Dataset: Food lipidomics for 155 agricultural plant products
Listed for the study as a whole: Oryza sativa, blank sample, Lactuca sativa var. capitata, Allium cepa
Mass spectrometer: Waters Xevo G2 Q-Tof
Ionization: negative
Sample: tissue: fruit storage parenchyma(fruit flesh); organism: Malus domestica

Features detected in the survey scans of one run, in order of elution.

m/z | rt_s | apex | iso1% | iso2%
182.842 | 712 | 1.9e2 | - | -
124.052 | 712 | 1.1e2 | - | -
142.886 | 713 | 1.6e2 | - | -
671.465 | 713 | 1.4e2 | - | -
136.051 | 713 | 1.1e2 | - | -
187.937 | 713 | 1.5e2 | - | -
485.288 | 713 | 1.2e2 | - | -
240.872 | 713 | 9.4e1 | - | -
219.846 | 714 | 4.5e2 | - | -
324.712 | 714 | 2.4e2 | - | -
159.977 | 714 | 2.1e2 | - | -
146.964 | 714 | 4.0e2 | - | -
669.465 | 714 | 1.3e2 | - | -
320.714 | 715 | 2.5e2 | - | -
231.931 | 715 | 2.5e2 | - | -
138.017 | 715 | 1.5e2 | - | -
114.019 | 716 | 1.4e2 | - | -
197.812 | 716 | 2.2e2 | - | -
124.050 | 716 | 2.0e2 | - | -
195.816 | 716 | 1.2e2 | - | -
143.955 | 716 | 1.0e2 | - | -
134.897 | 717 | 1.3e2 | - | -
221.907 | 717 | 2.4e2 | - | -
257.816 | 717 | 1.4e2 | - | -
199.808 | 717 | 1.2e2 | - | -
169.879 | 717 | 1.7e2 | - | -
130.043 | 718 | 1.0e2 | - | -
221.844 | 718 | 3.3e2 | - | -
142.883 | 718 | 2.8e2 | - | -
121.037 | 719 | 1.8e2 | - | -
106.044 | 719 | 1.4e2 | - | -
142.881 | 719 | 3.0e2 | - | -
696.465 | 719 | 2.4e2 | - | -
119.946 | 720 | 1.7e2 | - | -
197.015 | 720 | 1.4e2 | - | -
322.720 | 721 | 4.6e2 | - | -
185.915 | 721 | 2.7e2 | - | -
219.839 | 721 | 2.4e2 | - | -
134.036 | 721 | 1.4e2 | - | -
669.454 | 721 | 2.4e2 | - | -
146.885 | 721 | 1.5e2 | - | -
101.933 | 721 | 1.4e2 | - | -
231.940 | 721 | 1.1e2 | - | -
255.825 | 721 | 2.0e2 | - | -
697.481 | 721 | 1.5e2 | - | -
146.968 | 722 | 4.6e2 | - | -
187.940 | 722 | 1.7e2 | - | -
136.054 | 722 | 1.6e2 | - | -
102.934 | 722 | 9.1e1 | - | -
144.882 | 722 | 3.4e2 | - | -
123.057 | 722 | 1.2e2 | - | -
187.946 | 723 | 3.2e2 | - | -
219.847 | 723 | 3.0e2 | - | -
324.711 | 723 | 2.3e2 | - | -
320.713 | 724 | 3.9e2 | - | -
134.035 | 724 | 2.9e2 | - | -
107.026 | 724 | 2.2e2 | - | -
221.841 | 724 | 2.1e2 | - | -
142.886 | 724 | 3.2e2 | - | -
106.042 | 724 | 1.9e2 | - | -
134.898 | 724 | 1.0e2 | - | -
160.892 | 725 | 1.5e2 | - | -
197.808 | 725 | 3.0e2 | - | -
669.444 | 725 | 2.8e2 | - | -
485.286 | 726 | 1.9e2 | - | -
319.228 | 726 | 1.5e2 | - | -
134.038 | 727 | 1.9e2 | - | -
121.040 | 727 | 1.8e2 | - | -
142.881 | 727 | 3.3e2 | - | -
219.849 | 727 | 2.2e2 | - | -
122.035 | 727 | 9.0e1 | - | -
115.004 | 728 | 3.8e2 | - | -
324.708 | 728 | 1.8e2 | - | -
146.966 | 728 | 3.2e2 | - | -
160.845 | 728 | 2.2e2 | - | -
318.719 | 729 | 2.4e2 | - | -
182.840 | 729 | 1.3e2 | - | -
134.894 | 729 | 1.6e2 | - | -
144.883 | 730 | 3.6e2 | - | -
101.936 | 730 | 1.1e2 | - | -
146.880 | 730 | 1.1e2 | - | -
669.442 | 730 | 2.0e2 | - | -
671.468 | 730 | 1.9e2 | - | -
162.892 | 731 | 1.2e2 | - | -
115.007 | 731 | 3.1e2 | - | -
127.049 | 731 | 1.3e2 | - | -
187.936 | 732 | 2.1e2 | - | -
219.844 | 732 | 4.0e2 | - | -
146.970 | 732 | 2.5e2 | - | -
182.835 | 732 | 1.2e2 | - | -
300.210 | 732 | 2.7e2 | - | -
257.822 | 732 | 1.3e2 | - | -
197.807 | 733 | 1.6e2 | - | -
106.043 | 733 | 2.9e2 | - | -
182.840 | 733 | 1.2e2 | - | -
142.881 | 733 | 2.8e2 | - | -
324.717 | 733 | 2.2e2 | - | -
138.021 | 733 | 1.9e2 | - | -
187.942 | 733 | 1.6e2 | - | -
669.450 | 733 | 1.6e2 | - | -
